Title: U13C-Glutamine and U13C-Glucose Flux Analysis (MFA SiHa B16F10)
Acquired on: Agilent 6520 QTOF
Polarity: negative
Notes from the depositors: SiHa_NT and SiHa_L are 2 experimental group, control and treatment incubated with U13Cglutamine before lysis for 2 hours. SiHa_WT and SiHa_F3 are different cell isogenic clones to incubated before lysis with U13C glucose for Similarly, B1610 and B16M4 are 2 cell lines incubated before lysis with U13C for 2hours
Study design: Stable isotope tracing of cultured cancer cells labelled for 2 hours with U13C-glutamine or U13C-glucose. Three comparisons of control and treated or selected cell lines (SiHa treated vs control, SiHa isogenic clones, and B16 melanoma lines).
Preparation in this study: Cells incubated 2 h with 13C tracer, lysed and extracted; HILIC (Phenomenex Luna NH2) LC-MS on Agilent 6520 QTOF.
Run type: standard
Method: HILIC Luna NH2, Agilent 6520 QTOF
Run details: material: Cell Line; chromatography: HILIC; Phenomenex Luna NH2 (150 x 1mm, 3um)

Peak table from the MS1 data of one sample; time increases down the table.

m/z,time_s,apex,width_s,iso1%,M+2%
416.272,1571,7.6e2,27,-,-
561.814,1572,1.1e3,14,-,-
613.786,1573,1.4e3,219,-,-
286.913,1574,1.3e3,12,-,-
314.883,1575,1.5e3,72,-,-
683.790,1575,1.4e3,56,-,-
942.716,1575,1.1e3,189,-,-
192.910,1575,8.7e2,21,-,-
641.783,1575,7.4e2,48,-,-
654.760,1576,8.3e2,18,-,-
134.975,1577,1.2e3,11,-,-
543.844,1577,7.7e2,17,-,-
176.928,1579,1.7e3,7,-,-
716.760,1579,1.2e3,56,-,-
193.056,1579,1.1e3,18,-,-
698.767,1579,9.9e2,18,-,-
265.004,1579,9.2e2,51,-,-
318.151,1579,8.0e2,12,-,-
709.775,1579,7.3e2,49,-,-
210.925,1579,7.3e2,9,-,-
379.909,1580,1.5e3,62,-,-
195.034,1580,1.2e3,11,-,-
543.850,1580,7.9e2,41,-,-
460.834,1581,7.7e2,12,-,-
675.799,1581,7.2e2,18,64,-
514.947,1582,1.4e3,221,-,-
717.762,1582,1.0e3,35,-,-
98.954,1582,9.7e2,29,-,-
150.937,1583,1.2e3,12,-,-
475.032,1583,1.0e3,11,-,-
576.821,1584,1.0e3,37,-,-
381.906,1584,9.7e2,32,-,-
598.821,1585,1.1e3,125,-,-
146.029,1585,1.1e3,65,-,-
438.884,1585,8.8e2,13,-,-
648.809,1586,9.2e2,110,34,-
805.765,1586,8.1e2,35,-,-
742.761,1587,1.1e3,20,63,-
631.800,1587,8.0e2,21,-,-
717.754,1587,7.5e2,9,-,-
340.893,1588,1.3e3,15,-,-
778.774,1588,9.1e2,95,-,-
664.778,1588,9.0e2,14,-,-
631.795,1588,8.6e2,48,-,-
516.815,1589,1.6e3,30,-,-
358.882,1589,1.5e3,40,-,-
254.955,1589,1.3e3,15,-,-
208.934,1589,1.1e3,12,-,-
177.038,1589,1.1e3,6,-,-
561.813,1589,1.0e3,23,-,-
882.746,1589,8.9e2,75,-,-
654.747,1589,8.1e2,10,-,-
672.754,1590,1.5e3,151,-,-
306.076,1590,1.4e3,18,-,-
812.747,1590,1.4e3,99,-,-
273.885,1590,1.1e3,18,-,-
839.741,1590,9.1e2,26,-,-
582.811,1590,8.4e2,56,-,-
330.996,1591,1.1e3,41,-,-
270.884,1591,9.8e2,46,-,-
521.848,1592,1.2e3,48,-,-
382.904,1592,7.8e2,35,-,-
943.720,1592,7.3e2,15,-,-
866.740,1592,7.3e2,22,-,-
192.909,1593,1.1e3,29,-,-
702.797,1593,8.8e2,56,-,-
438.887,1593,8.7e2,5,-,-
150.939,1593,7.4e2,8,-,-
273.882,1594,1.2e3,14,-,-
168.965,1594,1.2e3,25,-,-
614.782,1594,1.1e3,10,-,-
604.811,1594,8.8e2,18,54,-
317.892,1596,1.3e3,20,-,-
559.809,1596,1.2e3,54,-,-
674.785,1596,9.2e2,14,65,-
673.776,1596,8.8e2,10,-,-
176.976,1596,8.5e2,23,-,-
210.920,1596,7.8e2,9,-,-
265.008,1598,1.0e3,6,-,-
209.067,1598,8.2e2,7,-,-
320.887,1599,1.0e3,52,-,-
296.883,1599,8.4e2,26,-,-
630.794,1600,1.5e3,23,-,-
175.959,1600,1.1e3,24,-,-
196.992,1600,1.0e3,13,-,-
508.809,1600,9.0e2,18,-,-
654.760,1600,7.7e2,9,-,-
803.767,1600,7.2e2,21,-,-
276.881,1601,1.5e3,48,-,-
193.057,1601,1.3e3,14,-,-
362.896,1601,9.3e2,24,-,-
698.761,1601,8.5e2,14,-,-
381.908,1601,8.4e2,7,-,-
438.887,1601,7.4e2,6,-,-
264.008,1602,1.4e3,55,-,-
285.098,1602,1.4e3,28,-,-
631.789,1602,8.1e2,8,-,-
340.898,1603,1.6e3,16,-,-
233.042,1603,1.4e3,8,-,-
597.814,1603,1.3e3,13,-,-
